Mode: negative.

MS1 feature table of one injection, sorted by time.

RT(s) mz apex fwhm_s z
641 102.933 1.0e1 9 -
642 127.930 5.1e0 9 -
643 118.930 7.8e0 8 -
645 117.930 1.6e1 31 -
645 143.901 1.1e1 14 -
645 101.934 5.4e0 21 -
646 129.938 6.1e0 7 -
647 140.903 1.1e1 7 -
647 401.810 8.7e0 14 -
647 256.830 5.1e0 10 -
648 418.976 9.1e0 8 -
649 186.892 7.1e0 6 -
649 103.926 5.1e0 26 -
650 316.875 7.1e0 7 -
651 240.882 7.1e0 10 -
651 192.935 5.1e0 11 -
652 118.935 5.1e0 10 -
652 483.721 3.0e0 7 -
653 187.889 1.5e1 16 -
653 144.927 1.1e1 13 -
654 248.949 1.1e1 6 -
654 182.994 5.0e0 7 -
656 112.988 1.1e1 12 -
656 114.942 1.1e1 9 -
659 183.018 7.1e0 7 -
659 172.955 4.1e0 10 -
660 318.755 6.1e0 11 -
661 144.902 1.8e1 18 -
661 485.290 9.1e0 5 -
662 143.900 1.3e1 17 -
662 270.872 1.2e1 9 -
662 148.899 7.5e0 7 -
663 265.153 1.4e1 12 -
663 113.929 6.1e0 17 -
665 114.936 9.1e0 29 -
667 316.872 1.2e1 10 -
668 104.933 7.1e0 15 -
670 142.905 8.4e0 10 -
670 713.195 4.1e0 8 -
671 144.927 1.3e1 9 -
671 344.859 1.3e1 9 -
671 340.867 1.0e1 9 -
672 118.932 1.1e1 9 -
672 240.878 6.1e0 12 -
673 187.890 9.1e0 7 -
673 188.896 9.1e0 10 -
673 145.899 8.7e0 8 -
673 102.951 8.6e0 8 -
674 148.904 1.1e1 9 -
678 429.818 6.1e0 8 -
678 245.824 5.1e0 11 -
682 103.924 4.1e0 7 -
682 236.871 4.1e0 8 -
683 401.813 4.1e0 10 -
684 488.785 6.1e0 12 -
684 127.934 4.4e0 5 -
686 143.904 1.3e1 28 -
687 188.890 8.6e0 14 -
687 346.855 6.1e0 10 -
688 148.902 9.1e0 8 -
689 145.903 1.0e1 12 -
689 190.929 4.1e0 7 -
691 174.870 1.3e1 6 -
691 270.868 1.1e1 15 -
693 176.865 1.4e1 9 -
693 142.904 1.1e1 4 -
693 636.740 3.0e0 8 -
694 140.901 1.3e1 6 -
694 134.898 8.1e0 12 -
694 187.899 6.1e0 6 -
695 243.206 6.8e0 9 -
696 127.936 5.1e0 9 -
697 112.985 1.2e1 10 -
698 261.826 6.5e0 11 -
698 496.717 6.1e0 7 -
698 257.218 3.0e0 7 -
699 188.892 9.1e0 6 -
700 142.904 1.4e1 4 -
701 158.901 1.4e1 9 -
702 368.984 7.9e0 9 -
704 270.870 9.1e0 8 -
705 101.932 5.1e0 11 -
706 102.935 1.2e1 12 -
706 260.822 8.8e0 9 -
706 259.829 4.1e0 9 -
711 199.855 5.1e0 7 -
712 184.890 6.1e0 9 -
715 344.871 1.4e1 16 -
715 188.888 5.0e0 7 -
716 140.904 1.3e1 8 -
716 114.940 8.1e0 7 -
716 190.932 4.1e0 7 -
718 145.904 9.6e0 16 -
720 190.885 1.2e1 8 -
720 102.953 7.7e0 5 -
720 169.000 5.1e0 9 -
720 259.838 4.1e0 7 -
721 148.903 8.3e0 15 -
721 368.989 6.1e0 12 -
722 340.866 1.2e1 10 -
723 146.932 1.5e1 7 -
723 125.932 7.1e0 7 -
723 713.198 4.1e0 8 -
724 112.989 1.6e1 26 -
724 144.904 1.6e1 31 -
724 187.893 7.1e0 9 -
724 490.802 6.1e0 4 -
725 129.940 7.1e0 11 -
725 101.937 6.6e0 10 -
725 113.935 5.1e0 9 -
730 475.812 6.1e0 9 -
731 146.900 1.6e1 11 -
731 140.906 1.1e1 11 -
731 104.933 4.1e0 7 -
731 296.876 4.1e0 8 -
733 146.937 1.0e1 9 -
733 134.897 7.8e0 14 -
733 271.233 7.1e0 8 -
735 344.855 1.5e1 10 -
735 102.935 8.4e0 10 -
736 102.942 1.2e1 13 -
737 125.933 6.1e0 5 -
738 143.901 1.4e1 13 -
739 260.818 6.1e0 8 -
740 174.868 1.2e1 10 -
740 342.865 1.1e1 11 -
742 104.931 6.9e0 7 -
745 314.770 5.9e0 9 -
746 112.987 1.5e1 13 -
747 134.895 5.3e0 6 -
748 118.931 6.9e0 16 -
748 302.782 3.0e0 10 -
749 144.900 1.4e1 14 -
749 125.927 5.2e0 9 -
750 174.872 1.2e1 8 -
750 176.864 9.2e0 10 -
751 104.933 6.1e0 12 -
751 297.254 5.9e0 8 -
752 140.904 7.1e0 12 -
752 113.929 6.1e0 8 -
753 340.863 1.4e1 10 -
753 127.936 8.1e0 4 -
753 265.150 7.1e0 14 -
755 154.952 6.1e0 24 -
756 187.894 6.1e0 11 -
757 174.869 1.5e1 24 -
758 145.931 4.1e0 6 -
759 142.905 1.0e1 10 -
761 158.896 1.6e1 16 -
762 112.986 1.5e1 7 -
762 176.866 1.3e1 8 -
763 299.264 8.1e0 12 -
765 127.930 6.1e0 10 -
766 487.303 1.1e1 6 -
767 713.204 1.1e1 18 -
767 142.900 6.5e0 8 -
767 178.888 5.1e0 5 -
767 118.926 4.1e0 15 -
769 192.935 7.1e0 7 -
771 184.890 7.1e0 9 -
771 145.899 4.1e0 16 -
772 102.939 1.3e1 27 -
772 129.931 6.1e0 5 -
773 117.933 1.7e1 12 -
773 114.939 1.0e1 7 -
773 309.183 8.1e0 7 -
773 316.871 5.1e0 13 -
773 214.833 4.1e0 7 -
775 140.904 1.2e1 17 -
775 118.931 6.1e0 9 -
775 300.877 5.1e0 7 -
775 190.898 5.1e0 9 -
777 340.867 1.0e1 11 -
780 164.896 1.6e1 6 -
783 113.929 6.1e0 14 -
785 492.784 5.1e0 7 -
786 154.947 7.1e0 7 -
787 140.899 1.0e1 6 -
787 134.898 8.1e0 3 -
789 159.898 1.7e1 23 -
789 146.900 1.3e1 6 -
790 174.867 1.2e1 12 -
790 101.936 7.1e0 11 -
791 161.899 1.6e1 14 -
791 529.745 3.0e0 6 -
794 320.756 4.4e0 9 -
794 199.857 4.1e0 11 -
795 143.899 7.1e0 8 -
798 340.865 1.4e1 11 -
801 637.161 9.0e0 15 -
802 134.895 9.1e0 6 -
802 250.869 5.1e0 10 -
802 167.883 5.1e0 11 -
805 129.936 6.1e0 7 -
805 187.894 5.1e0 11 -
806 161.897 1.6e1 12 -
806 158.897 1.5e1 19 -
806 114.936 8.1e0 10 -
807 160.895 1.5e1 7 -
808 156.897 1.5e1 16 -
808 137.009 1.1e1 13 -
809 102.940 1.2e1 15 -
809 127.933 8.1e0 11 -
809 125.931 7.1e0 5 -
809 184.896 7.1e0 13 -
811 164.899 1.4e1 32 -
813 187.889 5.1e0 4 -
815 146.905 1.3e1 5 -
817 161.899 1.1e1 10 -
818 161.893 1.3e1 10 -
818 140.901 5.1e0 6 -
819 344.860 1.0e1 10 -
820 381.252 9.1e0 11 -
821 101.934 1.2e1 5 -
822 146.934 8.1e0 11 -
822 143.902 7.1e0 12 -
823 148.902 4.5e0 5 -
823 187.942 4.1e0 8 -
825 113.929 8.1e0 9 -
826 353.210 1.1e1 11 -
827 158.898 1.3e1 19 -
827 114.937 7.1e0 5 -
828 638.195 6.1e0 6 -
830 381.239 8.1e0 8 -
831 142.902 8.1e0 5 -
834 129.927 5.7e0 7 -
835 342.860 8.1e0 7 -
836 299.268 8.1e0 10 -
836 118.933 8.0e0 7 -
837 187.948 6.1e0 5 -
838 174.866 1.2e1 14 -
839 220.832 4.1e0 7 -
840 137.011 1.6e1 26 -
840 146.899 9.4e0 14 -
840 297.251 5.1e0 9 -
842 123.905 4.1e0 7 -
844 925.262 1.3e1 7 -
844 101.931 1.0e1 11 -
845 714.197 8.0e0 8 -
846 1001.291 5.5e0 7 -
847 176.862 1.3e1 14 -
847 134.897 1.0e1 17 -
848 340.873 8.1e0 7 -
848 158.902 8.1e0 9 -
848 127.934 6.6e0 6 -
849 169.882 7.1e0 9 -
851 144.928 1.6e1 7 -
851 113.932 9.1e0 22 -
851 156.897 9.0e0 11 -
851 168.994 4.5e0 10 -
852 137.013 9.1e0 6 -
853 114.935 1.1e1 13 -
854 161.900 1.3e1 11 -
855 637.168 9.1e0 7 -
858 926.242 1.2e1 6 -
858 344.860 7.1e0 6 -
859 134.899 1.0e1 16 -
861 101.940 1.0e1 19 -
862 137.013 9.1e0 7 -
864 101.934 7.9e0 13 -
865 159.895 1.4e1 7 -
867 156.897 1.2e1 11 -
867 123.905 6.1e0 13 -
868 164.901 1.1e1 11 -
868 102.935 7.1e0 8 -
870 714.184 1.1e1 9 -
872 125.934 1.3e1 10 -
873 687.394 8.1e0 9 -
873 199.857 7.1e0 10 -
878 156.902 1.1e1 6 -
878 297.248 7.1e0 8 -
881 102.939 6.1e0 14 -
883 174.867 1.4e1 10 -
884 156.897 8.1e0 7 -
884 368.982 5.1e0 7 -
885 199.864 4.1e0 8 -
886 125.936 1.0e1 8 -
887 113.929 1.1e1 11 -
887 158.895 1.1e1 17 -
889 136.900 7.1e0 6 -
891 353.204 1.7e1 14 -
892 160.897 1.4e1 8 -
892 637.160 1.0e1 10 -
892 125.904 5.1e0 10 -
894 715.199 1.1e1 7 -
896 134.898 1.5e1 18 -
896 156.902 1.1e1 14 -
898 927.270 1.6e1 4 -
901 159.893 1.4e1 7 -
903 637.168 1.5e1 6 -
904 182.994 1.4e1 10 -
906 161.896 1.7e1 8 -
906 164.900 1.2e1 11 -
906 146.973 6.1e0 5 -
908 1001.310 1.7e1 11 -
908 156.897 1.5e1 17 -
908 183.000 1.1e1 12 -
910 216.860 1.6e1 12 -
910 715.209 1.4e1 15 -
910 237.875 8.1e0 9 -
910 154.952 8.1e0 9 -
911 169.884 9.1e0 11 -
912 144.928 1.3e1 9 -
912 638.173 1.0e1 7 -
912 174.866 9.1e0 9 -
912 299.271 8.1e0 6 -
912 136.899 7.1e0 7 -
913 156.901 1.7e1 16 -
913 113.934 1.5e1 14 -
914 805.228 1.0e1 14 -
914 102.941 9.1e0 10 -
916 101.939 1.5e1 13 -
916 259.826 9.1e0 9 -
919 164.900 1.4e1 14 -
919 146.904 1.2e1 9 -
919 240.879 9.1e0 7 -
920 637.164 1.7e1 13 -
922 789.221 1.7e1 10 -
922 142.900 7.1e0 11 -
922 517.133 7.1e0 11 -
923 156.904 1.3e1 8 -
923 154.949 1.2e1 14 -
924 123.905 9.1e0 44 -
924 477.168 6.5e0 9 -
927 240.874 1.0e1 12 -
928 637.158 1.6e1 6 -
928 789.240 1.5e1 7 -
928 199.855 1.4e1 22 -
929 161.897 1.3e1 14 -
932 132.929 1.2e1 5 -
932 125.931 7.9e0 9 -
935 789.228 1.7e1 4 -
935 811.200 1.4e1 12 -
935 167.886 7.1e0 12 -
936 154.951 1.2e1 12 -
937 118.930 1.7e1 35 -
937 637.172 1.7e1 14 -
938 425.115 1.2e1 8 -
938 923.296 6.1e0 9 -
940 299.267 8.9e0 15 -
941 216.861 1.3e1 19 -
941 1003.281 1.1e1 10 -
941 132.925 7.1e0 11 -
943 134.896 1.2e1 7 -
943 811.177 1.1e1 10 -
944 1003.296 1.4e1 9 -
944 457.318 1.3e1 7 -
944 981.266 1.0e1 7 -
945 356.169 1.3e1 7 -
946 200.865 1.6e1 8 -
946 593.176 9.1e0 11 -
949 159.894 1.3e1 6 -
950 167.881 1.3e1 8 -
951 368.985 1.1e1 10 -
951 425.379 1.0e1 16 -
952 158.900 1.0e1 12 -
953 613.410 1.2e1 7 -
953 715.199 1.1e1 9 -
953 833.240 8.1e0 8 -
954 159.897 9.3e0 6 -
958 339.222 4.1e0 9 -
959 789.242 1.1e1 9 -
959 805.221 1.0e1 8 -
961 164.896 7.1e0 7 -
962 927.267 1.7e1 7 -
962 637.155 1.4e1 8 -
962 265.155 6.1e0 9 -
963 146.902 8.6e0 11 -
963 116.097 7.1e0 7 -
964 154.948 7.1e0 12 -
965 159.892 6.1e0 7 -
967 169.885 1.2e1 10 -
967 218.832 1.1e1 8 -
967 125.931 8.6e0 26 -
967 178.843 8.1e0 20 -
967 217.871 3.0e0 10 -
968 1002.292 9.1e0 11 -
968 142.890 5.1e0 18 -
968 825.224 3.0e0 6 -
969 136.897 1.3e1 4 -
969 947.243 8.2e0 6 -
969 168.995 8.1e0 10 -
971 144.891 6.1e0 11 -
972 201.860 1.5e1 9 -
973 234.825 1.2e1 8 -
973 457.313 4.1e0 12 -
974 160.900 8.1e0 5 -
975 102.935 1.4e1 31 -
975 274.799 3.0e0 10 -
977 116.097 1.8e1 9 -
977 123.901 4.1e0 14 -
978 790.237 6.1e0 6 -
978 115.843 4.1e0 8 -
978 117.755 4.1e0 5 -
979 174.870 3.0e0 7 -
981 485.290 1.5e1 8 -
981 136.899 9.1e0 8 -
982 132.927 1.6e1 43 -
982 136.895 1.2e1 8 -
982 117.606 4.1e0 11 -
